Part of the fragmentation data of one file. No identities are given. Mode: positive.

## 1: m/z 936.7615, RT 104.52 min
m/z=46.0658 intensity=75.9, m/z=141.0876 intensity=14.7, m/z=157.0989 intensity=10.3, m/z=165.1658 intensity=14.5, m/z=201.1593 intensity=10.2, m/z=226.9438 intensity=11.5, m/z=311.2535 intensity=10.2, m/z=575.5016 intensity=20.8, m/z=601.5247 intensity=19.6, m/z=615.4836 intensity=10.0, m/z=677.5445 intensity=18.2, m/z=904.8849 intensity=13.1, m/z=919.7226 intensity=10.3, m/z=936.7484 intensity=100.0

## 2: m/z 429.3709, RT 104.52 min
m/z=60.0818 intensity=34.5, m/z=64.9779 intensity=16.6, m/z=156.9836 intensity=14.3, m/z=165.0898 intensity=100.0, m/z=177.0886 intensity=15.9, m/z=189.1229 intensity=13.0, m/z=201.1257 intensity=14.9, m/z=203.1426 intensity=13.9, m/z=221.1365 intensity=19.4, m/z=242.8882 intensity=14.5, m/z=303.2268 intensity=13.2, m/z=352.8425 intensity=30.8, m/z=387.3235 intensity=11.9, m/z=429.3707 intensity=86.1

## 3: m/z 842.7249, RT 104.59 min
m/z=46.0656 intensity=100.0, m/z=173.1239 intensity=2.8, m/z=200.9403 intensity=4.2, m/z=206.0191 intensity=8.3, m/z=321.2371 intensity=2.4, m/z=502.8524 intensity=2.8, m/z=567.4982 intensity=2.5, m/z=577.4066 intensity=4.1, m/z=756.1835 intensity=3.2, m/z=758.5665 intensity=3.5, m/z=783.4175 intensity=3.8, m/z=783.4537 intensity=2.7, m/z=825.5317 intensity=4.4, m/z=827.0474 intensity=4.8

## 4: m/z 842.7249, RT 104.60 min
m/z=46.0655 intensity=100.0, m/z=158.9615 intensity=10.1, m/z=175.1478 intensity=7.8, m/z=235.2015 intensity=8.5, m/z=279.2826 intensity=11.0, m/z=320.2214 intensity=9.6, m/z=539.4034 intensity=7.5, m/z=548.4727 intensity=8.6, m/z=558.2087 intensity=7.1, m/z=580.3738 intensity=5.9, m/z=587.4649 intensity=7.2, m/z=593.4440 intensity=8.0, m/z=706.6318 intensity=6.6, m/z=757.5040 intensity=11.4

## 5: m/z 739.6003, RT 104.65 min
m/z=81.0711 intensity=9.8, m/z=90.9763 intensity=12.2, m/z=205.1911 intensity=13.9, m/z=343.2234 intensity=15.4, m/z=369.3483 intensity=6.6, m/z=370.8723 intensity=7.5, m/z=440.3730 intensity=7.0, m/z=442.3408 intensity=7.9, m/z=465.3947 intensity=12.1, m/z=466.3975 intensity=13.5, m/z=551.5045 intensity=8.5, m/z=552.5065 intensity=13.0, m/z=737.8959 intensity=8.9, m/z=739.5977 intensity=100.0

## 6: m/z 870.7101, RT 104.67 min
m/z=74.0968 intensity=12.1, m/z=100.1109 intensity=9.3, m/z=167.0846 intensity=5.4, m/z=336.9869 intensity=4.3, m/z=339.2856 intensity=5.9, m/z=453.3488 intensity=6.2, m/z=461.3875 intensity=6.4, m/z=589.4874 intensity=16.9, m/z=590.4663 intensity=4.7, m/z=614.4825 intensity=4.7, m/z=615.5038 intensity=12.6, m/z=802.5297 intensity=4.3, m/z=836.5403 intensity=6.9, m/z=870.7012 intensity=100.0

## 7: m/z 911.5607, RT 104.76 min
m/z=90.0904 intensity=7.5, m/z=160.1063 intensity=8.0, m/z=210.1109 intensity=4.2, m/z=219.1706 intensity=6.4, m/z=283.0168 intensity=19.6, m/z=284.0159 intensity=5.2, m/z=599.4983 intensity=5.0, m/z=603.5208 intensity=4.4, m/z=613.4839 intensity=6.3, m/z=629.5366 intensity=6.5, m/z=818.2403 intensity=5.8, m/z=837.0838 intensity=4.2, m/z=896.5934 intensity=6.3, m/z=911.5597 intensity=100.0

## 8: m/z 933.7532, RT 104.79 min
m/z=88.1139 intensity=48.1, m/z=277.2207 intensity=38.5, m/z=369.2345 intensity=32.9, m/z=387.2817 intensity=34.6, m/z=429.3750 intensity=36.7, m/z=452.0845 intensity=22.8, m/z=523.4733 intensity=29.2, m/z=602.5145 intensity=22.8, m/z=631.4852 intensity=28.1, m/z=632.4807 intensity=30.1, m/z=656.5699 intensity=70.3, m/z=783.5817 intensity=38.5, m/z=873.6948 intensity=100.0, m/z=888.4690 intensity=28.3

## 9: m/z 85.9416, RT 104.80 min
m/z=41.0378 intensity=40.2, m/z=43.0552 intensity=100.0, m/z=44.0502 intensity=95.1, m/z=56.0482 intensity=37.5, m/z=57.9359 intensity=87.3, m/z=58.0638 intensity=69.6, m/z=69.0709 intensity=40.8, m/z=70.0294 intensity=93.3

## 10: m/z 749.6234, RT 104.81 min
m/z=81.0689 intensity=19.4, m/z=88.1108 intensity=22.4, m/z=137.1305 intensity=14.4, m/z=175.0720 intensity=12.6, m/z=191.1059 intensity=20.1, m/z=201.1589 intensity=14.0, m/z=203.1046 intensity=17.9, m/z=217.1564 intensity=16.3, m/z=229.1958 intensity=19.3, m/z=233.1487 intensity=15.0, m/z=351.3012 intensity=11.5, m/z=463.4748 intensity=11.3, m/z=477.9319 intensity=11.1, m/z=749.6183 intensity=100.0

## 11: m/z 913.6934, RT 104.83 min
m/z=46.0668 intensity=5.3, m/z=205.1549 intensity=7.0, m/z=226.9494 intensity=4.5, m/z=257.2199 intensity=5.3, m/z=283.0162 intensity=8.9, m/z=604.5349 intensity=5.3, m/z=613.4803 intensity=5.3, m/z=614.4903 intensity=9.0, m/z=615.4935 intensity=9.4, m/z=616.5052 intensity=8.9, m/z=617.5098 intensity=7.2, m/z=618.5153 intensity=5.1, m/z=674.4103 intensity=4.8, m/z=913.6864 intensity=100.0

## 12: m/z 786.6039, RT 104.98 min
m/z=46.0658 intensity=2.1, m/z=83.0853 intensity=3.7, m/z=86.0603 intensity=2.2, m/z=100.1119 intensity=100.0, m/z=101.1153 intensity=3.6, m/z=184.0711 intensity=37.0, m/z=319.2226 intensity=4.5, m/z=369.3534 intensity=6.4, m/z=603.5323 intensity=2.9, m/z=708.6216 intensity=2.5, m/z=786.6034 intensity=38.5

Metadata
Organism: Homo sapiens
Acquired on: 6545 Q-TOF LC/MS
Title: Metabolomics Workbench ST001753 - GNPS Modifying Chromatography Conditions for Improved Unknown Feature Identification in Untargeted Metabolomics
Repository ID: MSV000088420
